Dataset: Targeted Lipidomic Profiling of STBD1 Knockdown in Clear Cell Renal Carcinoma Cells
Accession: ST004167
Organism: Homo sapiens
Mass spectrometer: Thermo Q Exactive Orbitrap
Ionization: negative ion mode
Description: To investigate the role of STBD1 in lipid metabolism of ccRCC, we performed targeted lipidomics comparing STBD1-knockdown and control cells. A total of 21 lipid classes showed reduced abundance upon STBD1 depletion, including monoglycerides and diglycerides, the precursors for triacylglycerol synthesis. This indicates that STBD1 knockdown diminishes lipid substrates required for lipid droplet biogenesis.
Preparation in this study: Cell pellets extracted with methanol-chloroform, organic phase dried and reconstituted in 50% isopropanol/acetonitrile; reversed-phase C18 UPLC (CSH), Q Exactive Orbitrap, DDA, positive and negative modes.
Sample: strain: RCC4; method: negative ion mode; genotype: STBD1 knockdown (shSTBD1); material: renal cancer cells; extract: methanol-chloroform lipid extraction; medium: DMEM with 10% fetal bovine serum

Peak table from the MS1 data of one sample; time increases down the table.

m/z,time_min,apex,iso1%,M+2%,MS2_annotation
872.5636,9.46,2.4e6,52,16,
750.5430,9.46,1.7e6,47,14,PE O-38:5; C43H78NO7P [M-H]-
698.5129,9.46,1.2e6,38,-,C39H74NO7P [M-H]-
1564.1533,9.46,1.0e6,100,52,
794.5473,9.46,5.2e5,50,35,
760.5284,9.46,3.4e5,48,-,C44H76NO7P [M-H]-
1632.1395,9.46,3.3e5,86,44,
1548.1215,9.46,3.2e5,89,75,
744.5552,9.49,6.8e5,42,14,
814.5602,9.49,2.6e5,46,36,PS 38:2; C44H82NO10P [M-H]-
803.5735,9.49,2.2e5,-,-,
775.5495,9.52,1.1e6,54,16,PG 36:1; C42H81O10P [M-H]-
582.5105,9.54,2.2e7,39,8,C35H68NO5-
572.4817,9.54,2.0e6,40,33,
854.5920,9.54,1.0e6,54,-,PC 38:4; C46H84NO8P [M+HCOO]-
536.5047,9.54,6.2e5,39,-,
599.5011,9.54,4.9e5,35,-,
1590.1681,9.54,4.2e5,88,39,
650.4983,9.54,2.4e5,44,-,
621.5207,9.54,1.9e5,-,-,
830.5922,9.57,2.0e7,48,14,PC 36:2; C44H84NO8P [M+HCOO]-
681.4277,9.57,2.4e5,62,-,
1616.1827,9.57,2.0e5,81,43,
898.5795,9.60,1.5e6,56,17,
880.6076,9.60,4.9e5,49,18,PC 40:5; C48H86NO8P [M+HCOO]-
838.6207,9.60,3.1e5,50,-,
820.5631,9.60,2.7e5,78,54,
770.5707,9.60,2.3e5,78,-,
748.5287,9.63,4.3e6,49,-,C43H75NO7P-
966.5664,9.63,4.5e5,48,19,
774.5444,9.63,4.1e5,-,-,
890.5861,9.63,3.8e5,-,-,
816.5166,9.63,3.3e5,65,-,C44H76NNaO9P-
814.5974,9.63,2.6e5,70,-,
802.5611,9.63,2.2e5,-,-,C43H82NO10P [M-H]-
617.5828,9.65,7.3e5,40,11,
690.5081,9.65,4.2e5,39,9,PE 32:0; C37H74NO8P [M-H]-
607.5544,9.68,2.4e5,39,-,
877.5811,9.68,2.1e5,54,20,PI 37:1; C46H87O13P [M-H]-
776.5821,9.68,1.8e5,34,-,
772.5948,9.71,2.1e6,48,13,C43H82NO10-
818.5694,9.71,2.8e5,53,-,PE 42:6; C47H82NO8P [M-H]-
840.5804,9.71,2.1e5,57,-,
724.5291,9.73,1.5e6,43,12,
608.5265,9.73,4.7e5,46,-,
762.5680,9.73,4.4e5,50,30,
598.4978,9.73,1.9e5,-,-,
792.5179,9.73,1.7e5,41,-,
784.5115,9.76,1.2e6,49,11,
852.4986,9.76,3.9e5,46,-,
777.6134,9.76,2.4e5,56,-,SM 36:0;O2; C41H85N2O6P [M+HCOO]-
792.5791,9.76,2.2e5,65,-,
716.5238,9.79,1.0e7,46,11,
686.5130,9.79,3.0e5,36,-,C38H74NO7P [M-H]-
915.5987,9.79,2.8e5,66,-,PI 40:3; C49H89O13P [M-H]-
1464.8946,9.81,9.9e5,76,35,
736.5287,9.81,4.6e5,48,16,C42H76NO7P [M-H]-
766.5393,9.84,9.5e6,46,12,
834.5271,9.84,9.5e5,55,15,
1438.8787,9.84,3.1e5,81,35,
902.5144,9.84,2.7e5,50,16,
1510.0797,9.84,2.7e5,84,43,
762.5418,9.84,2.2e5,-,-,
742.5396,9.87,2.2e7,45,12,
810.5270,9.87,2.4e6,44,13,
792.5537,9.87,2.0e6,55,13,
1486.0850,9.87,2.4e5,92,52,
860.5413,9.87,2.1e5,53,-,C46H80NNaO10P-
1508.0663,9.87,1.7e5,103,-,
1261.8147,9.90,1.1e6,70,35,
878.5144,9.90,7.5e5,45,17,
946.5014,9.90,3.2e5,47,13,
800.4981,9.90,2.9e5,48,38,
1329.8017,9.92,1.8e5,61,37,
903.5970,9.92,1.7e5,69,-,PI 39:2; C48H89O13P [M-H]-
1235.7989,9.95,3.4e5,65,26,
584.5263,9.98,7.4e6,40,9,
574.4975,9.98,3.0e6,38,29,
601.5166,9.98,9.2e5,40,8,
698.5035,9.98,4.4e5,54,14,
652.5138,9.98,3.2e5,42,-,
620.4448,9.98,2.4e5,32,-,
864.6125,9.98,1.9e5,65,-,
538.5204,9.98,1.9e5,-,-,
618.4470,9.98,1.8e5,58,-,
762.5669,10.00,5.8e5,54,-,C41H81NO9P-
1464.8946,10.00,1.8e5,-,-,
792.5807,10.00,1.7e5,52,13,PC 33:0; C41H82NO8P [M+HCOO]-
978.5070,10.03,1.8e5,65,-,
774.5446,10.06,6.0e6,49,-,C45H77NO7P-
842.5320,10.06,9.4e5,54,-,
856.6073,10.06,8.0e5,52,15,PC 38:3; C46H86NO8P [M+HCOO]-
910.5198,10.06,3.5e5,56,-,
766.7078,10.06,3.4e5,50,37,
890.7140,10.06,1.7e5,57,31,
793.7267,10.06,1.7e5,58,16,
818.5926,10.09,1.7e6,52,13,
788.5817,10.09,1.1e6,46,-,
724.5292,10.09,5.5e5,48,-,
776.7364,10.09,4.0e5,55,14,
886.5801,10.09,2.6e5,50,24,
882.6232,10.09,1.6e5,50,21,PC 40:4; C48H88NO8P [M+HCOO]-
866.6285,10.11,1.6e5,55,-,
844.6077,10.14,8.1e5,50,14,PC 37:2; C45H86NO8P [M+HCOO]-
774.6096,10.14,6.9e5,47,-,C43H84NO10-
814.5971,10.14,2.3e5,48,-,C44H84NO7P [M+HCOO]-
764.5817,10.17,2.3e6,44,12,
596.5266,10.17,7.3e5,40,9,
586.4976,10.17,3.4e5,38,24,
832.5680,10.17,3.3e5,55,24,
1466.9097,10.17,1.9e5,83,50,
865.5820,10.17,1.8e5,43,17,PI 36:0; C45H87O13P [M-H]-
900.5555,10.17,1.7e5,43,27,
891.5973,10.19,1.0e6,52,15,
584.5265,10.19,5.0e5,42,-,
574.4978,10.19,1.9e5,40,-,
844.5473,10.22,3.9e5,49,15,
912.5348,10.22,1.8e5,55,-,
1263.8307,10.25,1.7e5,85,-,
790.5972,10.27,4.3e6,47,13,
858.5842,10.27,7.5e5,49,14,
926.5718,10.27,3.1e5,53,19,
802.5764,10.27,2.4e5,49,-,C47H82NO7P [M-H]-
994.5587,10.27,1.7e5,46,21,
674.5134,10.30,4.3e5,39,-,C37H74NO7P [M-H]-
768.5551,10.33,1.8e6,47,14,C43H80NO8P [M-H]-
816.6130,10.33,8.6e5,52,8,C44H86NO7P [M+HCOO]-
840.6127,10.33,3.4e5,53,-,C46H86NO7P [M+HCOO]-
836.5428,10.33,2.8e5,44,-,
730.5396,10.36,1.3e6,45,14,
836.5035,10.36,5.1e5,49,-,
904.4907,10.36,2.1e5,59,-,
758.4877,10.36,1.9e5,41,34,
798.5302,10.36,1.7e5,56,-,
700.5289,10.38,1.2e7,43,-,C39H75NO7P-
768.5165,10.38,1.6e6,44,-,
756.5552,10.38,4.6e5,51,15,
1121.8872,10.38,3.8e5,57,32,
750.5445,10.41,8.7e6,47,12,C43H77NO7P-
818.5326,10.41,1.0e6,48,14,
886.5197,10.41,4.0e5,48,18,
776.5603,10.43,3.7e6,49,17,C45H79NO7P-
726.5447,10.43,3.1e6,45,-,C41H77NO7P-
844.5476,10.43,5.1e5,51,-,
676.5290,10.43,2.6e5,37,-,
473.2829,10.43,1.9e5,31,-,
912.5357,10.43,1.7e5,54,-,
954.5067,10.43,1.6e5,52,-,
794.5324,10.46,4.3e5,42,-,C42H78NNaO9P-
917.6129,10.46,2.9e5,61,18,PI 40:2; C49H91O13P [M-H]-
908.6394,10.51,2.4e5,48,12,C50H90NO8P [M+HCOO]-
702.5443,10.54,2.0e6,45,11,C39H77NO7P-
770.5312,10.54,3.4e5,43,8,
806.5921,10.57,2.4e6,49,13,
874.5793,10.57,4.1e5,51,14,
942.5670,10.57,1.8e5,58,18,
752.5600,10.59,1.9e6,51,13,
728.5593,10.59,5.7e5,47,-,
816.5763,10.59,4.9e5,41,-,PS 38:1; C44H84NO10P [M-H]-
820.5481,10.59,2.7e5,48,-,
842.5916,10.59,2.6e5,51,-,PS 40:2; C46H86NO10P [M-H]-
598.5422,10.59,1.9e5,-,-,
778.5751,10.62,9.3e5,47,13,C45H81NO7P-
794.5710,10.65,3.2e5,60,15,PE 40:4; C45H82NO8P [M-H]-
855.6598,10.65,2.7e5,54,20,SM 42:3;O2; C47H91N2O6P [M+HCOO]-
832.6080,10.67,1.5e7,51,15,
858.6232,10.67,2.6e6,52,15,PC 38:2; C46H88NO8P [M+HCOO]-
900.5951,10.67,1.9e6,53,17,
768.5549,10.67,5.8e5,59,15,PE 38:3; C43H80NO8P [M-H]-
926.6110,10.67,4.1e5,48,13,
822.5796,10.67,3.4e5,57,43,
968.5821,10.70,7.6e5,50,17,
1036.5695,10.70,2.9e5,58,23,
890.5667,10.70,2.4e5,52,39,
610.5419,10.76,3.7e6,40,8,C37H72NO5-
600.5133,10.76,1.4e6,38,31,
820.5867,10.76,4.4e5,53,-,PE 42:5; C47H84NO8P [M-H]-
627.5323,10.76,3.2e5,38,-,
802.5747,10.76,2.5e5,51,-,
718.5396,10.81,7.3e5,46,12,C39H77NO8P-
826.6419,10.86,4.9e5,51,-,C47H88NO10-
868.6111,10.86,1.6e5,56,-,
1466.9099,10.89,1.3e6,82,42,
752.5600,10.89,1.3e6,47,15,C43H80NO7P [M-H]-
800.6261,10.89,1.1e6,57,14,C45H86NO10-
790.5979,10.89,7.4e5,48,32,
817.6161,10.89,2.9e5,57,15,
820.5478,10.89,1.9e5,47,-,
1534.8968,10.89,1.9e5,75,46,
744.5554,10.92,2.5e7,47,12,
880.5302,10.92,1.1e6,53,14,
1490.1160,10.92,3.9e5,76,47,
802.5145,10.92,3.7e5,51,42,
1512.0984,10.92,2.6e5,86,54,
874.5135,10.92,1.8e5,54,-,
812.5428,10.94,3.3e6,46,13,
770.5708,10.94,2.1e6,46,13,
714.5448,10.94,6.6e5,42,-,C40H78NO7P [M-H]-
948.5172,10.94,4.9e5,53,16,
838.5583,10.94,2.9e5,47,17,
829.5330,10.94,2.3e5,43,-,
1016.5044,10.94,1.9e5,47,17,
636.5573,10.94,1.7e5,41,-,
1263.8306,10.97,1.4e6,81,33,
852.6576,11.00,8.4e5,54,15,C49H90NO10-
842.6283,11.00,4.7e5,60,41,
1331.8180,11.00,2.5e5,83,35,
826.6421,11.03,3.0e5,54,-,
676.5566,11.11,4.2e5,40,-,
612.5578,11.19,8.8e5,41,9,
602.5293,11.19,5.8e5,39,31,
629.5482,11.19,2.6e5,37,-,
778.5754,11.19,2.4e5,52,-,C45H81NO7P-
1178.7785,11.22,1.7e6,70,26,C61H112NO20-
1246.7659,11.22,4.6e5,73,29,
1168.7498,11.22,3.2e5,66,48,
1468.9259,11.22,1.7e5,81,39,
752.5605,11.24,4.2e5,46,-,C43H80NO7P [M-H]-
816.6131,11.24,2.9e5,46,-,C44H86NO7P [M+HCOO]-
802.6423,11.27,4.6e5,52,-,C45H88NO10-
1152.7630,11.27,4.2e5,69,27,
828.6579,11.27,2.5e5,57,13,
1265.8469,11.30,2.1e5,77,30,
804.5925,11.33,9.8e5,53,-,C47H83NO7P-
872.5789,11.33,2.2e5,53,-,
792.6133,11.35,8.0e5,47,14,
860.6002,11.38,1.6e5,48,14,
840.6576,11.41,4.8e5,52,14,C48H90NO10-
872.6835,11.41,2.6e5,54,16,
830.6295,11.41,1.9e5,59,-,
702.5448,11.44,4.9e5,45,-,C39H78NO7P [M-H]-
886.6160,11.44,2.2e5,52,18,
818.6287,11.47,1.2e6,51,14,
758.5712,11.47,2.4e5,39,9,
1016.7257,11.49,3.0e6,64,22,C55H102NO15-
1084.7128,11.49,8.3e5,60,21,
1006.6970,11.49,6.3e5,60,43,
754.5761,11.49,3.2e5,45,-,C43H82NO7P [M-H]-
970.7198,11.49,2.9e5,48,16,
1152.7003,11.49,2.2e5,67,-,
728.5605,11.52,6.7e6,47,-,C41H79NO7P-
796.5484,11.52,1.2e6,51,-,
864.5353,11.52,5.2e5,55,-,
806.6084,11.52,3.1e5,48,20,
932.5223,11.52,2.9e5,47,-,
786.5193,11.52,1.9e5,42,31,
990.7100,11.55,1.1e6,54,19,
1058.6972,11.55,2.8e5,64,24,
980.6812,11.58,2.0e5,68,53,
704.5605,11.60,4.3e5,46,9,C39H79NO7P-
657.5128,11.60,4.2e5,39,10,
1180.7939,11.60,3.0e5,67,30,C61H114NO20-
925.6636,11.63,4.3e5,53,16,
870.6238,11.63,1.8e5,54,-,PS 42:2; C48H90NO10P [M-H]-
857.6760,11.66,1.9e6,51,15,SM 42:2;O2; C47H93N2O6P [M+HCOO]-
993.6506,11.66,2.0e5,55,19,
844.6080,11.68,4.7e5,50,18,PS 40:1; C46H88NO10P [M-H]-
683.5282,11.68,3.2e5,38,7,
730.5759,11.71,1.7e6,44,11,C41H81NO7P-
831.6608,11.71,5.8e5,49,15,
798.5634,11.71,3.2e5,51,12,
834.6232,11.71,2.1e5,52,17,PC 36:0; C44H88NO8P [M+HCOO]-
860.6392,11.79,4.8e5,51,18,PC 38:1; C46H90NO8P [M+HCOO]-
886.6551,11.79,2.3e5,52,19,PC 40:2; C48H92NO8P [M+HCOO]-
1018.7413,11.88,6.1e5,59,20,
1086.7284,11.88,1.8e5,69,-,
664.5892,11.90,5.7e5,46,12,C41H78NO5-
654.5603,11.90,3.0e5,-,-,
854.6730,11.93,1.5e7,56,17,C49H92NO10-
844.6442,11.93,5.0e6,56,39,
922.6606,11.93,2.9e6,54,16,
871.6633,11.93,1.7e6,55,15,
638.5733,11.93,1.2e6,37,10,
968.6499,11.93,1.0e6,70,22,
990.6477,11.93,6.3e5,62,13,
628.5444,11.93,5.9e5,35,33,
655.5636,11.93,4.7e5,45,-,
912.6316,11.93,3.6e5,46,39,
992.7256,11.93,3.6e5,54,17,
888.5929,11.93,3.1e5,46,105,
893.6835,11.93,1.8e5,66,-,
752.5506,11.93,1.8e5,58,-,
808.6671,11.96,4.7e5,44,-,
942.6345,11.98,5.0e5,67,-,
782.6516,11.98,2.2e5,49,-,
828.6577,12.01,7.3e6,51,15,
818.6289,12.01,2.7e6,49,40,
896.6448,12.01,1.3e6,60,14,
772.5867,12.01,8.2e5,54,11,PE 38:1; C43H84NO8P [M-H]-
798.6025,12.01,6.9e5,45,16,PE 40:2; C45H86NO8P [M-H]-
804.5810,12.01,4.5e5,68,18,
964.6317,12.01,3.1e5,56,19,
864.5766,12.01,1.9e5,46,-,
886.6153,12.01,1.7e5,62,-,
866.5899,12.01,1.7e5,46,-,
862.5784,12.01,1.7e5,54,-,
690.6047,12.04,2.0e6,49,12,C43H80NO5-
680.5758,12.04,1.4e6,58,30,
707.5948,12.04,7.3e5,41,9,
758.5921,12.04,1.9e5,43,-,
840.5738,12.04,1.8e5,43,-,
724.5260,12.04,1.7e5,53,96,
859.6916,12.06,6.3e5,51,16,SM 42:1;O2; C47H95N2O6P [M+HCOO]-
927.6792,12.06,1.6e5,54,16,
664.5893,12.09,6.2e5,43,-,C41H78NO5-
654.5605,12.09,4.9e5,-,-,
1004.7260,12.09,1.8e5,61,-,
656.5575,12.09,1.6e5,38,-,
833.6771,12.12,1.7e5,42,-,SM 40:0;O2; C45H93N2O6P [M+HCOO]-
666.6052,12.29,2.0e5,41,-,
856.6889,12.31,4.4e6,55,16,C49H94NO10-
846.6597,12.31,2.0e6,64,43,
924.6764,12.31,9.3e5,62,20,
873.6789,12.31,7.5e5,50,-,
970.6658,12.31,4.0e5,70,29,
1170.7656,12.31,3.5e5,67,57,
640.5891,12.31,3.4e5,42,-,C39H78NO5-
630.5602,12.31,2.4e5,44,34,
992.6638,12.31,2.1e5,57,21,
657.5796,12.31,1.8e5,47,-,
892.6080,12.31,1.8e5,49,-,
1180.7943,12.34,2.0e6,67,28,C61H114NO20-
1248.7815,12.34,5.6e5,76,29,
1316.7691,12.34,2.0e5,74,-,
830.6736,12.37,2.9e6,53,15,C47H92NO10-
820.6447,12.37,1.4e6,46,37,
898.6609,12.37,6.7e5,52,17,
944.6504,12.37,2.8e5,58,23,
678.6051,12.45,4.8e5,47,13,
668.5765,12.45,4.2e5,46,34,
868.6898,12.45,3.2e5,61,19,C50H94NO10-
858.6599,12.45,1.8e5,-,-,
842.6735,12.53,1.2e6,49,16,C48H92NO10-
832.6451,12.53,6.0e5,53,39,
874.7001,12.53,3.2e5,49,15,
910.6611,12.53,2.4e5,55,23,
756.5920,12.56,5.0e5,47,-,
1018.7418,12.61,3.5e6,62,21,C55H104NO15-
1086.7289,12.61,1.1e6,61,24,
1008.7128,12.61,7.5e5,58,44,
1154.7166,12.61,3.8e5,65,24,
972.7361,12.61,2.6e5,62,21,
1076.7007,12.61,1.8e5,58,49,
1222.7040,12.61,1.6e5,65,-,
678.6049,12.64,1.6e5,-,-,
1182.8102,12.69,2.5e5,69,26,
685.5442,12.72,3.8e5,37,11,
872.6398,12.72,3.8e5,55,-,PS 42:1; C48H92NO10P [M-H]-
758.6076,12.72,2.4e5,44,-,C43H85NO7P-
859.6935,12.83,1.1e6,55,-,SM 42:1;O2; C47H95N2O6P [M+HCOO]-
927.6793,12.83,2.7e5,55,13,
914.6868,12.83,1.7e5,53,-,PC 42:2; C50H96NO8P [M+HCOO]-
844.6888,12.91,3.0e5,52,-,C48H94NO10-
692.6200,12.97,1.3e7,49,12,C43H82NO5-
682.5912,12.97,7.1e6,46,34,
709.6103,12.97,2.5e6,43,10,
806.5977,12.97,1.4e6,66,21,
882.7046,12.97,8.7e5,54,19,C51H96NO10-
726.5410,12.97,6.6e5,51,105,
760.6076,12.97,6.3e5,54,-,
1020.7569,12.97,5.7e5,66,19,
646.6143,12.97,2.9e5,47,-,C42H80NO3-
872.6759,12.97,2.8e5,-,-,
1088.7429,12.97,1.9e5,-,-,
950.6909,12.97,1.9e5,47,-,
666.6045,13.02,5.5e6,46,11,C41H80NO5-
656.5757,13.02,2.2e6,47,32,
826.6337,13.02,5.5e5,58,13,PE 42:2; C47H90NO8P [M-H]-
702.5232,13.02,2.2e5,50,-,
856.6886,13.05,2.5e7,57,17,C49H94NO10-
846.6598,13.05,6.3e6,53,39,
924.6760,13.05,4.6e6,59,17,
873.6788,13.05,2.3e6,56,15,
992.6633,13.05,1.1e6,57,18,
780.5819,13.05,7.6e5,58,20,
810.6830,13.05,7.5e5,53,18,
316.9480,13.05,6.4e5,5,-,
248.9605,13.05,5.1e5,5,-,
293.1761,13.05,5.0e5,21,-,C17H25O4-
914.6472,13.05,4.8e5,53,38,
452.9230,13.05,3.9e5,-,-,
734.5920,13.05,3.3e5,40,-,
520.9107,13.05,2.8e5,12,-,
700.5252,13.05,2.4e5,-,-,
895.6970,13.05,2.2e5,-,-,
982.6337,13.05,2.0e5,71,62,
1060.6494,13.05,1.8e5,66,-,
446.9060,13.05,1.8e5,-,-,
970.6658,13.07,1.2e6,59,25,
800.6182,13.07,9.4e5,45,14,C45H88NO8P [M-H]-
384.9355,13.07,4.9e5,11,-,
890.6087,13.07,3.7e5,43,103,
378.9186,13.07,2.8e5,-,-,
718.6386,13.07,1.7e5,57,-,
868.6057,13.10,1.8e5,52,16,
682.5917,13.15,1.9e6,-,-,
709.6108,13.15,7.6e5,47,-,
806.5981,13.15,4.6e5,56,-,
726.5416,13.15,2.6e5,53,-,
884.7211,13.32,2.2e5,58,18,C51H98NO10-
